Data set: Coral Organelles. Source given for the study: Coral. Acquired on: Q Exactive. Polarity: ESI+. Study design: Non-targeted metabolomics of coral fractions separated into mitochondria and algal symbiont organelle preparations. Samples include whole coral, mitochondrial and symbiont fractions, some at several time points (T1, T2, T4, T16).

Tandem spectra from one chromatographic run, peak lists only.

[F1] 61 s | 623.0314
high [above 30% of base peak]: 477.986	540.006	623.030 | mid [5-30%]: 248.980	289.943	354.937	393.972	413.984	415.972	455.985	476.002	540.996	558.025	602.031

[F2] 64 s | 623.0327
high [above 30% of base peak]: 477.988	540.006	558.015	623.031 | mid [5-30%]: 289.944	331.953	351.960	393.970	413.976	415.972	455.987	457.983	475.994	541.010

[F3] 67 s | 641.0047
high [above 30% of base peak]: 602.021 | mid [5-30%]: 168.963	384.992	394.928	415.996	477.869	539.040	540.018	582.022	603.030	624.869	630.987 | low [below 5%]: 167.985	417.015

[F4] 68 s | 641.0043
high [above 30% of base peak]: 602.026 | mid [5-30%]: 455.978	520.010	541.996	582.007	601.914	603.033	638.008	641.005 | low [below 5%]: 341.227	393.971	490.022	503.844	623.950

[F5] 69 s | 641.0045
high [above 30% of base peak]: 602.028	603.028 | mid [5-30%]: 309.946	388.793	478.004	518.004	538.022	540.005	582.027	602.969	604.018	620.693	622.006	637.976

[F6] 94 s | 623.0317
high [above 30% of base peak]: 477.988	540.005	558.015	623.031 | mid [5-30%]: 289.942	331.952	351.959	393.969	413.976	415.972	455.987	457.981	475.994	541.009

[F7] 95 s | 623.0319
high [above 30% of base peak]: 477.988	540.006	558.017	623.032 | mid [5-30%]: 289.944	331.953	351.959	393.970	413.977	415.971	455.987	457.985	475.992	541.010

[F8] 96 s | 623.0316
high [above 30% of base peak]: 477.989	540.006	558.016	623.032 | mid [5-30%]: 289.943	331.954	351.960	393.970	413.976	415.972	455.987	457.986	475.994	541.009

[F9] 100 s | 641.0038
high [above 30% of base peak]: 602.023 | mid [5-30%]: 562.009	582.014	603.014	622.026 | low [below 5%]: 182.999	253.057	339.972	403.929	455.998	459.978	540.003	604.080	640.995

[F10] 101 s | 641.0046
high [above 30% of base peak]: 602.027 | mid [5-30%]: 101.059	370.369	456.002	538.012	539.989	540.999	561.315	562.028	582.008	603.024	604.019	623.975	641.006

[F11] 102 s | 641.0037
high [above 30% of base peak]: 602.027 | mid [5-30%]: 393.974	455.993	480.009	518.003	562.010	582.010	601.937	603.023	604.006	641.003 | low [below 5%]: 103.006	537.987	540.001

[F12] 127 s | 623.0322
high [above 30% of base peak]: 477.988	540.006	558.015	623.031 | mid [5-30%]: 289.942	331.953	351.960	393.969	413.976	415.971	455.986	457.982	475.993	541.010

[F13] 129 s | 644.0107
high [above 30% of base peak]: 602.021	644.011 | mid [5-30%]: 207.052	393.963	455.992	517.998	540.015	542.008	562.005	582.040	583.006	603.031	637.995	639.990

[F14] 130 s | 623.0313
high [above 30% of base peak]: 477.989	540.005	558.016	623.032 | mid [5-30%]: 289.944	331.953	351.959	393.970	413.977	415.971	455.987	457.983	475.994	541.010

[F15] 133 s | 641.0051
high [above 30% of base peak]: 602.020 | mid [5-30%]: 454.757	484.959	518.209	538.002	540.008	562.005	582.003	601.941	603.040	604.017	617.947	622.044	640.996

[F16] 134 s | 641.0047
high [above 30% of base peak]: 602.021 | mid [5-30%]: 258.007	517.994	538.032	540.008	582.019	603.046	604.010	630.982	637.981	641.011 | low [below 5%]: 157.000	389.974	622.023

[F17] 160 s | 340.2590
high [above 30% of base peak]: 114.092	209.164	227.179	322.248	340.257 | mid [5-30%]: 96.080	97.069	113.112	114.072	191.160	210.168	226.194	228.160	323.249

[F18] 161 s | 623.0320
high [above 30% of base peak]: 477.988	540.006	558.016	623.033 | mid [5-30%]: 289.943	331.955	351.961	393.970	413.978	415.972	455.986	457.984	475.994	541.009

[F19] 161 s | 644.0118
high [above 30% of base peak]: 602.025 | mid [5-30%]: 183.078	394.965	455.979	473.060	474.019	582.023	601.951	603.036	617.995	635.980	637.973	639.964	644.010

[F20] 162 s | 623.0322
high [above 30% of base peak]: 477.989	540.006	558.017	623.032 | mid [5-30%]: 289.942	331.952	351.959	393.970	413.976	415.972	455.988	457.983	475.993	541.009

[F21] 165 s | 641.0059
high [above 30% of base peak]: 602.022 | mid [5-30%]: 197.132	481.147	518.002	538.022	539.994	544.972	548.111	601.946	603.031	604.006	622.038	637.976	641.012

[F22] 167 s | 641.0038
high [above 30% of base peak]: 602.025 | mid [5-30%]: 129.106	157.101	540.001	601.934	603.020	637.964	641.005 | low [below 5%]: 393.995	428.850	440.989	490.210	525.959	620.981

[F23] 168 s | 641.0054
high [above 30% of base peak]: 602.022 | mid [5-30%]: 266.165	539.900	539.997	542.004	582.018	603.024	622.037 | low [below 5%]: 308.157	377.135	518.003	522.011	587.370	638.007

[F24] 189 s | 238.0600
high [above 30% of base peak]: 159.066 | mid [5-30%]: 98.975	117.058	160.071	181.048 | low [below 5%]: 116.991	134.985	150.959	153.015	154.017	158.018	173.012	191.020	215.019

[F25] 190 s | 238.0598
high [above 30% of base peak]: 159.066 | mid [5-30%]: 98.976	99.041	116.988	117.054	123.082	153.011	160.066	179.098	181.045	233.070 | low [below 5%]: 151.074	157.071	191.146

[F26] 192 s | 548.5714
high [above 30% of base peak]: 159.064 | mid [5-30%]: 98.060	98.977	138.094	160.069	223.141	226.145	264.944	291.115	317.052	335.068	336.218	385.134	507.321

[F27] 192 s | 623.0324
high [above 30% of base peak]: 477.989	540.005	558.016	623.032 | mid [5-30%]: 289.942	331.953	351.958	393.971	413.976	415.971	455.986	457.984	475.993	541.008

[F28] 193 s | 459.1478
high [above 30% of base peak]: 181.045	241.066 | mid [5-30%]: 159.064	239.087	240.091	242.067 | low [below 5%]: 98.977	99.031	164.108	253.080	273.162	308.186	318.962	383.457

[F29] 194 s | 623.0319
high [above 30% of base peak]: 477.988	540.006	558.017	623.031 | mid [5-30%]: 289.942	331.954	351.959	393.969	413.977	415.971	455.987	457.984	475.994	541.008

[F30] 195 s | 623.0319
high [above 30% of base peak]: 477.988	540.005	558.017	623.032 | mid [5-30%]: 289.943	331.952	351.960	393.970	413.976	415.972	455.986	457.983	475.993	541.010

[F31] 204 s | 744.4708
high [above 30% of base peak]: 98.063	112.082	133.090	195.111	593.383	628.609	705.981 | mid [5-30%]: 271.184	379.257	423.087	601.074	622.061	655.053	742.839

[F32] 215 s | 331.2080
high [above 30% of base peak]: 331.210 | mid [5-30%]: 229.082	329.188 | low [below 5%]: 117.060	129.075	169.128	175.114	180.096	181.152	207.045	241.089	268.073	285.118	328.116

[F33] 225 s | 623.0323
high [above 30% of base peak]: 477.988	540.005	558.016	623.031 | mid [5-30%]: 289.942	331.954	351.958	393.970	413.976	415.972	455.987	457.983	475.992	541.009

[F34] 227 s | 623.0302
high [above 30% of base peak]: 477.986	540.001	558.012	623.027 | mid [5-30%]: 289.944	331.953	351.957	393.970	413.976	415.970	455.985	457.980	475.991	541.004

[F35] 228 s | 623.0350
high [above 30% of base peak]: 477.987	540.004	558.015	623.030 | mid [5-30%]: 289.942	331.952	351.957	393.968	413.974	415.970	455.986	457.981	475.991	541.006

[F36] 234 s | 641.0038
high [above 30% of base peak]: 602.023 | mid [5-30%]: 142.090	214.989	325.694	400.964	474.945	519.959	538.009	540.004	582.015	603.031	604.036	604.378	640.996

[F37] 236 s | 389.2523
high [above 30% of base peak]: 389.251 | mid [5-30%]: 120.984	251.179	255.058	255.095	325.153 | low [below 5%]: 95.085	163.116	168.094	189.108	217.104	275.135	326.089	340.990

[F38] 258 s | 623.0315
high [above 30% of base peak]: 477.989	540.006	558.017	623.032 | mid [5-30%]: 289.944	331.953	351.960	393.970	413.977	415.974	455.986	457.982	475.994	541.010

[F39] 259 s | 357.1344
high [above 30% of base peak]: 297.113 | mid [5-30%]: 270.103	296.104	298.117 | low [below 5%]: 271.107	281.093	325.110	357.131

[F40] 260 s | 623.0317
high [above 30% of base peak]: 477.989	540.006	558.016	623.033 | mid [5-30%]: 289.943	331.954	351.960	353.955	393.970	413.978	415.972	455.988	475.993	541.008

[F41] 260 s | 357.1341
high [above 30% of base peak]: 297.113 | mid [5-30%]: 270.101	271.105	280.093	296.103	298.114	325.107 | low [below 5%]: 135.082	281.093	297.058	299.036	299.109

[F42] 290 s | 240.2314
high [above 30% of base peak]: 240.231 | mid [5-30%]: 109.106	110.977	112.968	151.068	199.014	201.090	207.018	219.093	225.040	237.100 | low [below 5%]: 183.177

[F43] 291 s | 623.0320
high [above 30% of base peak]: 477.989	540.006	558.018	623.031 | mid [5-30%]: 289.943	331.954	351.960	393.970	413.977	415.970	455.988	457.985	475.993	541.008

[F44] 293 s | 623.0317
high [above 30% of base peak]: 477.989	540.006	558.018	623.032 | mid [5-30%]: 289.942	331.952	351.961	393.971	413.975	415.975	455.987	457.985	475.996	541.008

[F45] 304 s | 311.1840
high [above 30% of base peak]: 209.117 | mid [5-30%]: 153.052	181.047	181.115	191.106	192.110	210.117	237.111 | low [below 5%]: 107.052	109.108	125.025	155.068	195.099	238.117

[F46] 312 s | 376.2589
high [above 30% of base peak]: 292.201	302.184	376.259 | mid [5-30%]: 126.058	208.145	209.128	210.134	218.127	219.111	275.181	293.184	303.193	358.249 | low [below 5%]: 294.193

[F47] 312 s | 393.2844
high [above 30% of base peak]: 376.258 | mid [5-30%]: 141.959	163.028	192.204	209.131	218.127	275.172	292.206	293.188	302.186	303.047	313.937	358.245	377.259

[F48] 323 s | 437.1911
high [above 30% of base peak]: 437.191 | mid [5-30%]: 152.059	339.068 | low [below 5%]: 111.005	149.138	163.025	165.087	216.103	219.062	243.216	265.130	289.139	310.066	344.043

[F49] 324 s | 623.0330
high [above 30% of base peak]: 477.989	540.005	558.016	623.031 | mid [5-30%]: 289.942	331.951	351.959	393.968	413.975	415.971	455.987	457.981	475.992	541.006

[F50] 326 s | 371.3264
high [above 30% of base peak]: 268.261 | mid [5-30%]: 100.973	123.040	177.015	186.098	190.964	247.933	265.108	269.266	279.971	290.131	311.127	311.943	355.949

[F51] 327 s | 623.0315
high [above 30% of base peak]: 477.990	540.006	558.017	623.033 | mid [5-30%]: 289.943	331.954	351.962	393.970	413.977	415.974	455.989	457.984	475.994	541.009

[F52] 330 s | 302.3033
high [above 30% of base peak]: 302.305 | mid [5-30%]: 106.087	284.295	285.296 | low [below 5%]: 102.091	135.115	139.007	149.139	229.169	237.091	240.265	257.120	258.273	286.313

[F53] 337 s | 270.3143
high [above 30% of base peak]: 270.313 | mid [5-30%]: 97.993	144.177	152.033	247.115 | low [below 5%]: 95.086	111.048	111.083	168.073	171.084	212.068	213.116	265.126	268.072

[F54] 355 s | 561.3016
high [above 30% of base peak]: 104.108	132.101 | mid [5-30%]: 105.111	178.106	252.143	518.378	561.302 | low [below 5%]: 145.073	205.081	243.070	285.967	321.295	385.285	481.271

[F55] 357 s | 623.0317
high [above 30% of base peak]: 477.988	540.007	558.016	623.033 | mid [5-30%]: 289.944	331.952	351.961	393.970	413.976	415.972	455.988	457.984	475.994	541.010

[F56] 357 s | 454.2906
high [above 30% of base peak]: 313.273 | mid [5-30%]: 95.088	109.102	173.024	282.280	283.282	314.276	399.177 | low [below 5%]: 112.994	210.190	257.243	313.224	331.201	393.155

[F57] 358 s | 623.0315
high [above 30% of base peak]: 477.988	540.005	558.017	623.032 | mid [5-30%]: 289.944	331.954	351.959	353.957	393.971	413.976	415.971	455.988	475.995	541.009

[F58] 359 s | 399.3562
high [above 30% of base peak]: 296.294 | mid [5-30%]: 297.296 | low [below 5%]: 95.087	107.072	115.962	123.079	133.967	163.999	167.060	190.879	268.935	296.212	298.298	319.219

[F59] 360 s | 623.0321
high [above 30% of base peak]: 477.989	540.006	558.017	623.031 | mid [5-30%]: 289.942	331.953	351.958	353.953	393.971	413.977	415.971	455.987	475.991	541.010

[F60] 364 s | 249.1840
high [above 30% of base peak]: 193.123 | mid [5-30%]: 124.088	137.061	194.124	203.950	249.181 | low [below 5%]: 133.068	137.037	161.092	164.057	176.081	194.098

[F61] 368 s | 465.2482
high [above 30% of base peak]: 385.293 | mid [5-30%]: 111.087	155.008	192.948	207.104	225.044	226.044	299.057	301.056	315.157	386.291	387.301	419.177	437.146

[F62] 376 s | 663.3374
high [above 30% of base peak]: 663.338 | mid [5-30%]: 543.388 | low [below 5%]: 184.076	293.046	303.169	307.164	310.141	322.988	394.944	423.206	543.272	544.400	561.386	622.019

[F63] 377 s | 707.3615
high [above 30% of base peak]: 707.366 | low [below 5%]: 205.150	230.071	430.227	440.099	485.248	586.899	587.429	605.421	607.423	609.392	625.041	627.408	704.321

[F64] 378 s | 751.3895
high [above 30% of base peak]: 751.392 | low [below 5%]: 184.075	249.151	293.192	323.217	358.274	387.173	405.288	407.090	422.222	582.992	615.276	631.427	651.452

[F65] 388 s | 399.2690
high [above 30% of base peak]: 399.272 | mid [5-30%]: 115.963	159.076	185.049	268.039	278.968	329.151	357.239 | low [below 5%]: 129.049	155.017	241.095	297.146	313.933	324.315

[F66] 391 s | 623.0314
high [above 30% of base peak]: 477.988	540.006	558.016	623.032 | mid [5-30%]: 289.941	331.953	351.960	393.970	413.975	415.971	455.987	457.983	475.993	541.006

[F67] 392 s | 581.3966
high [above 30% of base peak]: 184.072 | mid [5-30%]: 151.076	185.072	185.130	198.136	203.137	207.143	208.127	221.127	235.151	339.148	360.203 | low [below 5%]: 199.131	223.145

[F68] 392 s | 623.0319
high [above 30% of base peak]: 477.988	540.006	558.016	623.032 | mid [5-30%]: 289.942	331.953	351.961	393.969	413.975	415.971	455.987	457.982	475.993	541.013

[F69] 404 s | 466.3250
high [above 30% of base peak]: 294.316 | mid [5-30%]: 155.013	191.065	295.310	296.309	303.098	311.125	312.324	464.316	466.332 | low [below 5%]: 210.918	294.239

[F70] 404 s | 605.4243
high [above 30% of base peak]: 184.076	605.425 | mid [5-30%]: 104.107	125.007	179.058	222.114	241.059	279.117	321.250	327.206	363.225	383.927	424.216	522.259

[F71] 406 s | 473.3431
high [above 30% of base peak]: 473.344 | mid [5-30%]: 471.238 | low [below 5%]: 95.088	142.941	239.033	251.048	361.189	377.090	380.113

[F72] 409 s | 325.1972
high [above 30% of base peak]: 186.222	325.200 | mid [5-30%]: 95.091	187.224	269.140 | low [below 5%]: 158.027	165.051	184.191	256.231	267.267	297.101	299.128

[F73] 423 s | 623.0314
high [above 30% of base peak]: 477.986	540.002	623.029 | mid [5-30%]: 290.922	331.950	351.959	393.968	413.973	415.967	455.984	457.979	475.991	541.003	558.013

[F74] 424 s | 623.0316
high [above 30% of base peak]: 477.991	540.006	623.031 | mid [5-30%]: 287.949	289.945	331.952	351.960	393.970	413.978	415.973	455.987	475.993	541.008	558.017

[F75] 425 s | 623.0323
high [above 30% of base peak]: 477.991	540.006	558.019	623.033 | mid [5-30%]: 289.944	290.928	331.954	351.959	393.971	413.977	415.972	455.986	475.994	541.012

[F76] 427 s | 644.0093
high [above 30% of base peak]: 104.107	132.101 | mid [5-30%]: 104.080	133.107	178.120	302.149	519.241 | low [below 5%]: 105.112	141.066	184.079	330.145	520.267	593.279	644.016

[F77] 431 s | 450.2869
high [above 30% of base peak]: 270.315	352.323 | mid [5-30%]: 99.013	100.039	134.962	149.049	157.038	196.135	271.319	285.087	329.208	353.324	354.318	401.115

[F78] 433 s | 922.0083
high [above 30% of base peak]: 225.180	266.061	266.177	268.228	290.843	299.136	301.183	401.006	443.184	482.308	519.252	677.993	690.881	789.966

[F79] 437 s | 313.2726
high [above 30% of base peak]: 225.040	267.000	281.047	283.029	285.027	299.060 | mid [5-30%]: 207.026	226.048	227.033	228.996	230.140	266.011	284.027	300.058

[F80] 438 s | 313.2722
high [above 30% of base peak]: 131.087	139.116	174.989	225.039	226.044	227.018	254.134	266.997	268.001	283.033	284.033	299.053	300.058 | mid [5-30%]: 151.154

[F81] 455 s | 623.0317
high [above 30% of base peak]: 477.990	540.006	558.017	623.033 | mid [5-30%]: 289.943	331.954	351.960	393.970	413.977	415.972	455.987	457.984	475.992	541.008

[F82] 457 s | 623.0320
high [above 30% of base peak]: 477.990	540.006	558.016	623.032 | mid [5-30%]: 287.947	289.941	331.953	351.960	393.969	413.977	415.973	455.987	475.994	541.010

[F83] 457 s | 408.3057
high [above 30% of base peak]: 250.177	266.174 | mid [5-30%]: 150.091	164.106	178.119	194.118	206.153	236.141	236.175	248.163	251.183	252.192	267.172	311.384

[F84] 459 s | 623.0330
high [above 30% of base peak]: 477.990	540.007	558.018	623.034 | mid [5-30%]: 287.945	291.939	331.954	351.960	393.971	413.979	415.973	455.987	475.994	541.010

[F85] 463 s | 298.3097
high [above 30% of base peak]: 298.309 | mid [5-30%]: 172.169 | low [below 5%]: 95.083	109.100	126.091	153.868	159.078	179.180	184.884	200.197	201.148	205.200	221.884	257.248

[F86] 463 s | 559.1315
high [above 30% of base peak]: 559.132 | mid [5-30%]: 225.052	226.044	227.038	300.059	301.053	357.063 | low [below 5%]: 207.170	285.019	286.008	287.014	288.000	299.071	373.097

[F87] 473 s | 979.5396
high [above 30% of base peak]: 979.540 | mid [5-30%]: 677.314	705.345 | low [below 5%]: 331.229	332.226	347.095	359.257	405.139	515.259	678.315	706.351	707.341	817.490	818.494

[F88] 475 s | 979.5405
high [above 30% of base peak]: 979.540 | mid [5-30%]: 677.316	678.320	705.342 | low [below 5%]: 331.221	332.230	347.099	359.256	360.266	515.254	679.326	706.339	707.361	817.489

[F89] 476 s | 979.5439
high [above 30% of base peak]: 979.539 | mid [5-30%]: 677.312	678.304	705.354	706.343	818.481 | low [below 5%]: 110.107	111.045	153.014	167.086	258.196	405.135	708.300	752.517

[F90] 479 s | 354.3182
high [above 30% of base peak]: 161.098 | mid [5-30%]: 95.019	97.052	99.062	133.066	147.087	150.066	151.094	159.068	162.099	176.119	208.113	249.184	250.196

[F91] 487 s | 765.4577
high [above 30% of base peak]: 184.072	491.262	515.271	765.455 | mid [5-30%]: 101.074	133.093	135.118	139.082	213.152	285.806	307.216	340.363	443.243	516.259
